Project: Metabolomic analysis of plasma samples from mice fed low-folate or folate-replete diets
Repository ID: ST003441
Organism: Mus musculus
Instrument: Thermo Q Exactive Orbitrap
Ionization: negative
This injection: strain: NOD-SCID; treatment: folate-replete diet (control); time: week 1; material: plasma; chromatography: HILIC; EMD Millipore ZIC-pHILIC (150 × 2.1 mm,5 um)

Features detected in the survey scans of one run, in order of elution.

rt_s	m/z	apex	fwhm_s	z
512	197.808	4.6e5	12	-
512	195.811	3.2e5	13	-
512	199.805	2.4e5	12	-
512	173.829	2.1e5	11	-
512	236.963	2.0e5	11	-
512	182.811	1.8e5	12	-
512	344.147	1.5e5	13	-
512	220.776	1.5e5	12	-
512	312.852	6.9e4	7	-
512	194.986	6.5e4	5	-
512	216.993	5.3e4	5	-
512	224.980	4.1e4	8	-
512	265.922	3.8e4	5	-
513	332.860	4.4e5	11	1
513	330.862	3.9e5	11	1
513	239.115	2.6e5	11	-
513	238.961	2.2e5	9	-
513	232.083	1.5e5	9	-
513	193.014	1.1e5	13	-
513	255.882	1.1e5	9	-
513	694.093	8.6e4	7	-
513	246.099	6.7e4	9	-
513	204.031	5.1e4	13	-
513	410.837	4.1e4	7	-
513	194.997	4.1e4	9	-
514	142.999	4.6e5	12	-
514	99.009	3.3e5	11	-
514	182.825	3.1e5	9	-
514	111.009	1.9e5	18	-
514	208.986	1.8e5	11	-
514	184.823	1.5e5	9	-
514	376.867	1.2e5	7	-
514	292.005	1.0e5	12	-
514	732.067	8.6e4	6	-
514	253.884	8.4e4	9	-
514	248.974	7.6e4	25	-
514	112.988	7.4e4	24	-
514	696.090	7.3e4	6	-
514	290.991	6.5e4	12	-
514	288.993	6.2e4	8	-
514	146.083	6.2e4	8	-
514	256.879	6.0e4	12	-
514	219.046	5.7e4	14	-
514	203.093	4.9e4	8	-
514	730.068	4.7e4	5	-
515	173.009	4.7e5	9	-
515	176.826	2.2e5	13	-
515	180.827	1.7e5	8	-
515	217.049	1.5e5	14	-
515	140.873	1.3e5	11	-
515	374.869	1.1e5	7	1
515	290.007	1.0e5	13	-
515	356.859	7.0e4	7	-
515	336.960	6.1e4	11	-
515	210.983	6.0e4	13	-
515	228.010	5.6e4	11	-
515	417.181	5.3e4	13	-
515	686.120	4.4e4	7	-
516	138.876	3.9e5	12	-
516	136.878	3.7e5	12	-
516	336.899	2.3e5	9	-
516	268.902	1.9e5	7	-
516	276.932	1.5e5	12	-
516	226.013	1.4e5	11	-
516	311.913	1.3e5	12	-
516	648.146	1.2e5	11	-
516	329.923	1.0e5	11	-
516	211.932	9.7e4	9	-
516	270.899	8.8e4	8	-
516	285.046	6.6e4	14	-
516	358.857	6.2e4	6	-
516	259.921	6.0e4	8	-
516	335.903	5.7e4	11	-
516	72.240	5.3e4	11	-
516	275.936	4.7e4	7	-
516	247.041	4.7e4	9	-
516	158.034	3.9e4	14	-
518	330.920	4.2e5	11	1
518	258.921	3.3e5	12	-
518	209.935	2.6e5	9	-
518	262.094	1.1e5	8	-
518	986.579	9.0e4	16	-
518	440.934	8.3e4	9	-
518	212.929	7.0e4	11	-
518	174.840	6.5e4	9	-
518	442.932	6.4e4	7	-
518	338.958	6.4e4	11	-
518	277.932	4.4e4	5	-
518	338.896	4.0e4	8	-
519	287.912	2.4e5	10	-
519	233.924	1.9e5	13	-
519	234.922	1.1e5	12	-
519	842.306	1.1e5	15	1
519	364.890	8.8e4	12	-
519	270.798	5.5e4	12	-
519	173.958	5.3e4	6	-
519	238.022	4.8e4	8	-
519	463.985	4.5e4	6	-
520	360.012	4.6e5	13	-
520	438.985	3.1e5	10	1
520	198.089	2.6e5	12	-
520	362.957	2.6e5	7	1
520	257.925	8.5e4	13	-
520	310.903	8.4e4	16	-
520	361.961	8.1e4	8	-
520	172.073	6.1e4	13	-
520	421.931	5.0e4	12	-
520	398.981	4.9e4	7	-
520	269.014	4.3e4	6	-
520	290.906	4.2e4	8	-
521	198.955	2.8e5	11	-
521	549.057	1.6e5	13	-
521	71.014	1.6e5	7	-
521	816.536	1.2e5	20	-
521	320.093	1.0e5	9	-
521	464.981	9.9e4	8	-
521	197.958	9.0e4	10	-
521	447.032	8.4e4	12	-
521	284.126	7.8e4	9	-
521	449.030	7.5e4	8	-
521	891.619	7.1e4	7	-
521	437.989	7.0e4	8	-
521	161.843	6.2e4	9	-
521	891.517	5.7e4	12	-
521	198.061	5.0e4	6	-
521	159.845	4.6e4	9	-
522	250.094	2.4e5	10	-
522	189.089	2.1e5	8	-
522	144.870	1.7e5	12	-
522	508.058	1.7e5	10	-
522	134.884	1.6e5	8	-
522	265.020	1.5e5	12	-
522	96.922	1.5e5	14	-
522	822.567	9.9e4	15	-
522	987.136	8.8e4	9	-
522	406.903	8.3e4	10	-
522	289.909	7.9e4	12	-
522	150.887	6.9e4	20	-
522	366.887	6.5e4	12	-
522	387.004	6.5e4	6	-
522	469.087	6.0e4	7	-
522	227.104	4.6e4	9	-
522	282.252	4.4e4	8	-
522	737.540	4.2e4	15	-
523	509.053	2.0e5	10	-
523	290.089	1.8e5	9	-
523	396.985	1.1e5	9	-
523	306.014	9.9e4	16	-
523	346.892	9.8e4	8	-
523	548.060	7.4e4	43	-
523	148.864	7.3e4	6	-
523	223.009	6.5e4	7	-
523	326.065	5.6e4	9	-
523	164.840	5.6e4	12	-
523	285.115	4.8e4	5	-
525	470.083	3.5e5	10	-
525	160.062	1.9e5	9	-
525	146.867	1.6e5	13	-
525	108.902	1.0e5	15	-
525	89.026	4.2e4	14	-
526	71.014	3.1e5	6	-
526	292.892	9.7e4	13	-
526	102.020	8.7e4	15	-
526	110.899	7.1e4	19	-
526	810.288	6.5e4	12	-
526	256.990	4.6e4	8	-
527	403.083	2.8e5	12	1
527	792.537	2.5e5	20	1
527	506.060	2.4e5	10	-
527	275.054	1.8e5	15	-
527	472.082	1.6e5	10	-
527	233.044	1.5e5	13	-
527	142.051	1.5e5	14	-
527	157.051	1.4e5	14	-
527	116.035	1.2e5	12	-
527	794.549	1.1e5	14	1
527	304.017	9.8e4	19	-
527	323.001	8.1e4	12	-
527	152.884	7.9e4	20	-
527	241.029	7.6e4	12	-
527	370.988	7.6e4	7	-
527	342.132	4.8e4	16	-
527	216.810	4.7e4	21	-
527	148.991	4.0e4	10	-
528	308.099	4.3e5	8	1
528	217.019	3.8e5	10	-
528	217.021	3.8e5	10	-
528	117.019	3.2e5	12	-
528	211.974	2.6e5	9	-
528	425.065	2.4e5	10	-
528	213.972	2.1e5	8	-
528	217.113	1.4e5	9	-
528	217.016	1.3e5	12	-
528	152.872	1.3e5	7	-
528	175.997	1.2e5	8	-
528	88.004	1.1e5	13	-
528	137.025	8.1e4	13	-
528	366.120	7.0e4	8	-
528	83.025	3.9e4	21	-
529	173.829	1.9e5	9	-
529	216.945	1.3e5	10	-
529	136.892	1.1e5	23	-
529	217.118	1.1e5	9	-
529	173.832	1.0e5	10	-
529	427.061	7.0e4	9	-
529	218.811	5.5e4	15	-
529	106.041	5.4e4	15	-
529	218.040	4.8e4	37	-
530	258.983	4.6e5	8	-
530	260.980	3.7e5	9	-
530	138.860	3.5e5	36	-
530	215.050	1.4e5	16	-
530	215.068	1.3e5	12	-
530	105.019	1.2e5	12	-
530	202.073	1.1e5	7	-
530	253.218	1.1e5	22	-
530	215.056	1.0e5	25	-
530	424.069	8.7e4	7	-
530	402.087	6.6e4	10	-
530	180.067	6.0e4	22	-
530	145.015	5.5e4	35	-
530	125.036	4.7e4	14	-
531	134.895	3.1e5	26	-
531	160.842	2.3e5	24	-
531	162.839	2.0e5	24	-
531	74.025	2.0e5	6	-
531	82.954	1.3e5	10	-
531	251.918	8.6e4	6	-
531	159.067	8.1e4	12	-
531	164.836	8.0e4	26	-
531	173.082	7.0e4	10	-
531	220.808	6.9e4	7	-
531	329.125	5.9e4	23	-
531	215.092	5.8e4	21	-
531	231.052	5.8e4	5	-
533	195.811	4.6e5	12	-
533	379.070	2.7e5	22	-
533	199.805	2.1e5	12	-
533	217.039	1.9e5	15	-
533	305.104	1.3e5	10	-
533	427.127	6.7e4	10	-
533	72.009	6.2e4	10	-
533	366.923	6.0e4	27	-
533	311.112	5.0e4	10	-
534	197.808	5.1e5	10	-
534	80.965	3.8e5	278	-
534	350.032	8.2e4	6	-
534	143.072	7.9e4	27	-
534	176.010	7.8e4	8	-
534	201.802	6.9e4	8	-
534	303.234	6.7e4	30	-
534	367.289	6.3e4	27	-
534	97.029	5.8e4	7	-
534	146.025	4.6e4	15	-
535	554.213	1.6e5	8	-
535	367.087	1.1e5	7	-
535	807.109	9.5e4	12	-
535	303.125	8.9e4	13	-
535	378.073	7.1e4	28	-
535	556.211	4.7e4	6	-
536	298.115	5.1e5	12	1
536	125.900	4.5e5	6	-
536	137.036	1.5e5	17	-
536	316.116	1.5e5	13	-
536	166.039	1.4e5	9	-
536	152.996	1.1e5	9	-
536	436.160	9.6e4	8	-
536	271.103	8.0e4	10	-
536	397.080	8.0e4	21	-
536	274.105	5.7e4	12	-
536	168.036	4.6e4	9	-
537	162.070	2.6e5	18	-
537	155.060	2.2e5	13	-
537	328.117	2.2e5	12	-
537	112.052	2.0e5	10	-
537	986.912	1.4e5	12	-
537	411.166	1.2e5	9	-
537	161.010	7.8e4	35	-
537	297.109	7.0e4	8	-
537	183.103	6.0e4	10	-
537	192.989	5.3e4	7	-
538	283.114	4.1e5	9	-
538	439.149	3.0e5	13	1
538	334.126	2.7e5	21	-
538	341.151	2.0e5	10	-
538	75.009	1.6e5	37	-
538	226.049	1.6e5	12	-
538	888.121	9.4e4	27	-
538	302.102	8.6e4	5	-
538	401.076	7.2e4	25	-
538	118.041	4.8e4	21	-
538	185.155	4.6e4	31	-
540	205.036	1.8e5	10	-
540	190.018	1.5e5	12	-
540	385.117	1.5e5	28	-
540	110.072	1.1e5	14	-
540	224.066	1.1e5	16	-
540	178.816	7.5e4	12	-
540	633.178	7.4e4	59	-
540	131.060	5.0e4	9	-
540	221.183	4.9e4	8	-
540	445.124	4.7e4	6	-
541	188.021	3.8e5	13	-
541	162.077	1.2e5	27	-
541	343.138	1.2e5	12	-
541	136.052	1.1e5	14	-
541	152.044	9.0e4	9	-
541	316.125	7.2e4	12	-
541	91.778	7.0e4	32	-
541	84.009	5.7e4	17	-
541	299.026	4.9e4	10	-
541	299.088	4.8e4	6	-
541	166.058	4.4e4	15	-
541	89.037	4.3e4	8	-
542	352.094	2.9e5	9	-
542	212.066	1.4e5	12	-
542	177.041	1.3e5	18	-
542	365.053	4.9e4	9	-
542	77.970	4.2e4	17	-
542	427.061	3.9e4	8	-
543	92.048	3.2e5	9	-
543	427.073	1.1e5	25	-
543	215.050	9.9e4	12	-
543	221.033	6.8e4	16	-
543	268.104	6.2e4	10	-
543	214.018	5.6e4	14	-
543	188.104	4.5e4	9	-
543	340.126	3.9e4	9	-
543	284.118	3.9e4	7	-
544	125.018	1.7e5	12	-
544	83.014	1.6e5	10	-
544	310.115	1.6e5	10	-
544	888.220	1.2e5	9	-
544	520.157	8.2e4	10	-
544	118.080	8.1e4	13	-
544	462.097	5.5e4	9	-
544	175.062	4.5e4	16	-
544	216.947	4.5e4	10	-
544	127.020	4.2e4	12	-
544	112.987	3.8e4	12	-
545	139.007	1.9e5	21	-
545	212.021	1.8e5	20	-
545	93.035	9.2e4	141	-
545	216.810	8.8e4	15	-
545	807.473	8.4e4	8	-
545	72.017	7.1e4	23	-
545	261.150	5.7e4	10	-
545	342.112	5.5e4	14	-
545	209.934	4.1e4	8	-
546	425.064	1.9e5	14	-
546	463.094	1.8e5	20	-
546	214.952	1.4e5	16	-
546	214.998	9.0e4	12	-
546	215.067	7.1e4	12	-
546	278.982	6.9e4	22	-
546	320.008	6.0e4	10	-
546	170.031	5.1e4	7	-
546	261.060	4.2e4	8	-
546	155.071	4.1e4	16	-
546	127.040	3.9e4	17	-
548	176.044	2.3e5	14	-
548	220.808	1.3e5	14	-
548	97.030	1.1e5	19	-
548	236.053	6.8e4	17	-
548	303.922	5.8e4	7	-
548	251.953	5.4e4	10	-
549	215.044	4.3e5	17	-
549	149.046	2.0e5	18	-
549	275.000	1.9e5	15	-
549	205.053	1.8e5	27	-
549	118.981	1.4e5	17	-
549	239.023	1.4e5	17	-
549	257.820	1.3e5	9	-
549	72.993	1.2e5	13	-
549	217.041	1.2e5	9	-
549	141.005	1.2e5	9	-
549	347.076	9.5e4	32	-
549	148.991	8.9e4	14	-
549	169.834	7.6e4	6	-
549	341.895	6.6e4	7	-
549	284.033	6.4e4	9	-
549	794.229	6.4e4	19	-
549	215.812	6.2e4	13	-
549	204.056	5.2e4	16	-
549	116.973	4.9e4	20	-
549	112.041	4.5e4	29	-
549	300.113	3.8e4	9	-
550	141.017	1.7e5	14	-
550	255.823	1.0e5	8	-
550	218.811	9.3e4	16	-
550	390.145	8.8e4	12	-
550	218.807	8.8e4	21	-
550	185.056	8.4e4	15	-
550	307.085	7.8e4	20	-
550	324.118	7.3e4	9	-
550	633.135	6.8e4	12	-
550	305.918	6.7e4	5	-
550	314.100	6.3e4	15	-
550	248.974	6.0e4	49	-
550	217.812	6.0e4	9	-
